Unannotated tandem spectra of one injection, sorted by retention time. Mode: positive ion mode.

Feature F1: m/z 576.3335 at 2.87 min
M/Z | rel_int
---: | ---:
119.0866 | 25
133.0645 | 5
237.1741 | 3
263.1265 | 7
279.1637 | 3
307.1117 | 4
397.2039 | 17
411.1833 | 8
531.2745 | 100
576.3284 | 49

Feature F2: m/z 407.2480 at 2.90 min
M/Z | rel_int
---: | ---:
282.1714 | 3
347.2275 | 100
389.3524 | 9
407.2509 | 19

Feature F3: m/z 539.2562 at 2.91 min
M/Z | rel_int
---: | ---:
107.0492 | 3
131.0848 | 3
144.0557 | 1
159.0802 | 22
175.0150 | 7
231.0766 | 5
253.1239 | 4
261.1093 | 2
403.2186 | 2
477.2542 | 4
479.2565 | 2
483.1966 | 14
521.3808 | 1
539.2536 | 100

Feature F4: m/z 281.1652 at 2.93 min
M/Z | rel_int
---: | ---:
121.0293 | 4
123.0324 | 4
149.0228 | 51
150.0256 | 84
151.0280 | 100
206.0930 | 6
207.0903 | 15
281.1657 | 29

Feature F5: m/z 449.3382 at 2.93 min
M/Z | rel_int
---: | ---:
59.0623 | 46
171.1050 | 2
301.1557 | 1
348.2410 | 8
354.9406 | 2
363.3057 | 4
367.3089 | 4
389.2580 | 3
414.2840 | 2
414.3481 | 4
431.2178 | 2
449.3358 | 100

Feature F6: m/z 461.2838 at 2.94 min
M/Z | rel_int
---: | ---:
327.2229 | 9
379.2831 | 100
401.2669 | 22
461.2860 | 58

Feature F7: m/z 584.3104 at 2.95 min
M/Z | rel_int
---: | ---:
159.0812 | 17
175.0155 | 7
219.1779 | 3
231.0774 | 5
253.1281 | 4
301.1465 | 5
371.2281 | 3
483.1886 | 4
483.2005 | 5
539.2582 | 78
539.2886 | 7
566.2443 | 3
567.4003 | 6
584.3104 | 100

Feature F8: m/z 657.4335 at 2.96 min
M/Z | rel_int
---: | ---:
301.1410 | 100
379.2824 | 39
584.2429 | 4
640.3182 | 16
657.4353 | 28

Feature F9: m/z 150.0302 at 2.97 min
M/Z | rel_int
---: | ---:
65.0386 | 30
66.0440 | 65
93.0289 | 11
94.0376 | 35
94.0559 | 6
121.0223 | 5
121.0305 | 16
122.0303 | 100

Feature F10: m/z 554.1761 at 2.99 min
M/Z | rel_int
---: | ---:
207.0307 | 14
223.0634 | 27
266.9981 | 15
281.0500 | 15
297.0844 | 8
341.0138 | 6
355.0719 | 69
371.1012 | 100
420.1878 | 11
519.1230 | 6
519.1523 | 4
537.1559 | 8
537.4326 | 9
554.1749 | 33

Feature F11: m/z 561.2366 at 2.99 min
M/Z | rel_int
---: | ---:
59.0613 | 2
283.2227 | 2
501.1209 | 4
501.2078 | 3
501.2315 | 4
561.2344 | 100

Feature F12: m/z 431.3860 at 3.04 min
M/Z | rel_int
---: | ---:
59.0628 | 4
123.0823 | 2
145.1019 | 2
163.1498 | 4
173.1305 | 4
180.1721 | 3
191.1398 | 3
193.1598 | 3
209.1578 | 10
228.1961 | 6
244.1923 | 20
321.2147 | 5
414.3470 | 6
431.3813 | 100

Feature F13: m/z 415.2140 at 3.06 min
M/Z | rel_int
---: | ---:
59.0673 | 10
83.0485 | 11
119.0842 | 100
119.0969 | 15
135.0777 | 26
256.9759 | 14
271.2121 | 44
281.1553 | 10
295.1891 | 23
302.1440 | 10
354.9536 | 45
355.2116 | 22
379.2796 | 17
397.3119 | 18

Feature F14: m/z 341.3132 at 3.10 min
M/Z | rel_int
---: | ---:
59.0616 | 42
102.1253 | 16
152.0592 | 8
165.0717 | 13
175.0149 | 9
215.0207 | 10
229.0367 | 16
247.0504 | 10
281.2401 | 21
296.9235 | 9
301.1429 | 28
323.1337 | 10
323.2403 | 10
341.3169 | 100

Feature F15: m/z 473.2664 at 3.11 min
M/Z | rel_int
---: | ---:
59.0626 | 13
88.1136 | 5
195.0716 | 1
301.1312 | 1
405.2902 | 3
413.2615 | 1
413.2812 | 1
415.2649 | 2
420.2440 | 1
455.3598 | 1
455.3768 | 1
471.7596 | 1
473.2671 | 100

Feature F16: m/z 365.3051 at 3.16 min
M/Z | rel_int
---: | ---:
149.0229 | 17
151.1106 | 5
205.0913 | 5
209.1510 | 5
244.9206 | 6
307.1810 | 6
320.2982 | 18
323.2215 | 4
324.2295 | 24
328.2939 | 5
330.2962 | 29
347.2876 | 6
348.3105 | 25
365.3041 | 100

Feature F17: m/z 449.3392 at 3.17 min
M/Z | rel_int
---: | ---:
59.0623 | 41
104.9922 | 8
243.0187 | 3
307.2454 | 4
315.2219 | 4
367.2814 | 80
389.2188 | 2
389.2620 | 27
449.3390 | 100

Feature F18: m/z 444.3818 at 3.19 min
M/Z | rel_int
---: | ---:
59.0627 | 40
185.1148 | 2
307.2479 | 2
309.2090 | 8
310.2154 | 16
323.2170 | 4
323.2371 | 5
324.2299 | 34
342.2400 | 3
384.2498 | 7
384.2860 | 2
427.3477 | 2
444.3796 | 100

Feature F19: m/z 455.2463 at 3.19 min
M/Z | rel_int
---: | ---:
59.0612 | 6
301.1407 | 10
369.2408 | 2
373.2629 | 2
394.7697 | 7
395.2359 | 11
397.2961 | 11
413.2635 | 10
414.2720 | 69
420.3539 | 4
437.4219 | 5
455.2443 | 100

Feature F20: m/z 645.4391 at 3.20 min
M/Z | rel_int
---: | ---:
301.1400 | 100
367.2766 | 13
585.3942 | 5

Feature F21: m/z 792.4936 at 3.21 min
M/Z | rel_int
---: | ---:
184.0736 | 7
202.0876 | 4
486.3545 | 28
493.3914 | 3
607.5697 | 3
615.4855 | 4
734.5076 | 8
734.5594 | 3
756.5329 | 5
774.5110 | 9
774.5467 | 5
774.5727 | 6
789.9703 | 2
792.4987 | 100

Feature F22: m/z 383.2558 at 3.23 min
M/Z | rel_int
---: | ---:
273.2560 | 4
291.2700 | 4
301.1404 | 6
323.2253 | 100
383.2510 | 84

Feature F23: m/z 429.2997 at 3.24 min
M/Z | rel_int
---: | ---:
59.0610 | 1
295.1918 | 1
309.2497 | 1
327.2227 | 1
328.2098 | 1
340.3169 | 1
345.1823 | 1
369.2704 | 1
369.2975 | 1
388.2628 | 1
429.2969 | 100

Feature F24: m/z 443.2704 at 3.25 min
M/Z | rel_int
---: | ---:
309.2097 | 27
323.2260 | 100
383.2453 | 25
443.2664 | 38

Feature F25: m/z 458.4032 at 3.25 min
M/Z | rel_int
---: | ---:
121.1000 | 13
163.1439 | 12
177.1618 | 17
189.1624 | 17
191.1740 | 15
245.1929 | 15
247.2025 | 12
324.1938 | 14
339.3134 | 16
405.3423 | 25
423.3608 | 92
441.3033 | 26
441.3258 | 19
458.3976 | 100

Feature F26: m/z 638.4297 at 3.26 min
M/Z | rel_int
---: | ---:
59.0620 | 11
338.0325 | 1
339.2877 | 3
353.1869 | 1
526.1614 | 1
526.2084 | 1
581.2486 | 3
582.2504 | 7
582.2681 | 1
620.4762 | 1
621.2986 | 2
621.3279 | 1
636.3979 | 1
638.4210 | 100

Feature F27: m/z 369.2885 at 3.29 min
M/Z | rel_int
---: | ---:
59.0617 | 1
88.1149 | 3
89.1185 | 3
161.1351 | 2
184.0674 | 1
226.1230 | 1
237.1029 | 1
301.1363 | 5
309.1627 | 2
324.3280 | 17
324.3416 | 5
327.1334 | 2
351.2008 | 2
369.2917 | 100

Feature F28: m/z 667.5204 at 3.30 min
M/Z | rel_int
---: | ---:
129.0506 | 3
205.0827 | 5
260.1883 | 5
301.1461 | 15
309.2112 | 17
323.2257 | 60
371.3192 | 19
372.3208 | 20
383.2643 | 5
413.2752 | 9
552.4977 | 4
607.3687 | 7
607.4916 | 93
667.5253 | 100

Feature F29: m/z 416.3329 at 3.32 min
M/Z | rel_int
---: | ---:
88.1128 | 4
117.0550 | 12
119.0868 | 3
265.2499 | 4
339.2899 | 32
381.3008 | 100
399.3084 | 7
399.3409 | 14

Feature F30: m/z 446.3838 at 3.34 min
M/Z | rel_int
---: | ---:
59.0635 | 17
60.0650 | 5
205.0864 | 3
340.3675 | 3
342.0151 | 2
363.1783 | 2
364.2206 | 8
386.2372 | 3
403.9329 | 3
405.2325 | 45
405.2808 | 4
405.3108 | 6
429.2981 | 12
446.3891 | 100

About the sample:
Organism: Homo sapiens
Run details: treatment: BSA-oleate; strain: HuH-7_Lok; dose: 200 µM oleate for 24 h; material: HuH-7_Lok liver cell line cells; medium: delipidated serum DMEM; genotype: GCKR knockdown (shRNA)
Dataset: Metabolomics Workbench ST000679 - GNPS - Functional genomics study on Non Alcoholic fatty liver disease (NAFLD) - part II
